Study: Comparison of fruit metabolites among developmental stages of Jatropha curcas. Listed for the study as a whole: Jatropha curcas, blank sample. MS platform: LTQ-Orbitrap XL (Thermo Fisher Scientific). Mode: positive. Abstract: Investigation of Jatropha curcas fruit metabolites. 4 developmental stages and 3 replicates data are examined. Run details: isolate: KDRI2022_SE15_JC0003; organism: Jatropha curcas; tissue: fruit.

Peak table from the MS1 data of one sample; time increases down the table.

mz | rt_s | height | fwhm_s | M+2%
383.116 | 379 | 6.4e4 | 9 | -
198.101 | 379 | 6.3e4 | 22 | -
277.014 | 379 | 5.0e4 | 11 | -
208.030 | 379 | 4.0e4 | 11 | -
371.102 | 381 | 3.0e5 | 9 | -
727.209 | 381 | 1.9e5 | 11 | -
191.103 | 381 | 1.8e5 | 7 | -
295.024 | 381 | 1.7e5 | 9 | -
637.141 | 381 | 1.4e5 | 11 | -
200.044 | 381 | 1.1e5 | 11 | -
461.150 | 381 | 1.0e5 | 9 | -
548.148 | 381 | 9.4e4 | 26 | -
460.115 | 381 | 6.6e4 | 9 | -
519.178 | 381 | 6.3e4 | 9 | -
192.056 | 381 | 5.5e4 | 11 | -
295.102 | 381 | 5.3e4 | 12 | -
253.627 | 381 | 5.2e4 | 9 | -
330.139 | 381 | 4.6e4 | 7 | -
123.065 | 381 | 3.9e4 | 9 | -
341.066 | 383 | 1.9e5 | 7 | -
452.129 | 383 | 1.7e5 | 9 | -
228.108 | 383 | 1.0e5 | 11 | -
273.082 | 383 | 6.4e4 | 13 | -
979.257 | 383 | 5.8e4 | 7 | -
488.197 | 383 | 5.2e4 | 9 | -
371.604 | 383 | 4.0e4 | 14 | -
799.194 | 383 | 3.8e4 | 31 | -
280.103 | 383 | 3.3e4 | 9 | -
118.086 | 384 | 3.6e5 | 7 | -
383.078 | 384 | 1.9e5 | 28 | -
981.474 | 384 | 1.9e5 | 13 | -
783.217 | 384 | 1.2e5 | 19 | -
614.250 | 384 | 1.2e5 | 6 | -
281.071 | 384 | 1.2e5 | 9 | -
471.182 | 384 | 9.5e4 | 7 | -
360.161 | 384 | 9.0e4 | 21 | -
446.187 | 384 | 7.8e4 | 13 | -
360.139 | 384 | 7.2e4 | 21 | -
444.140 | 384 | 5.3e4 | 15 | -
1050.342 | 384 | 4.6e4 | 13 | -
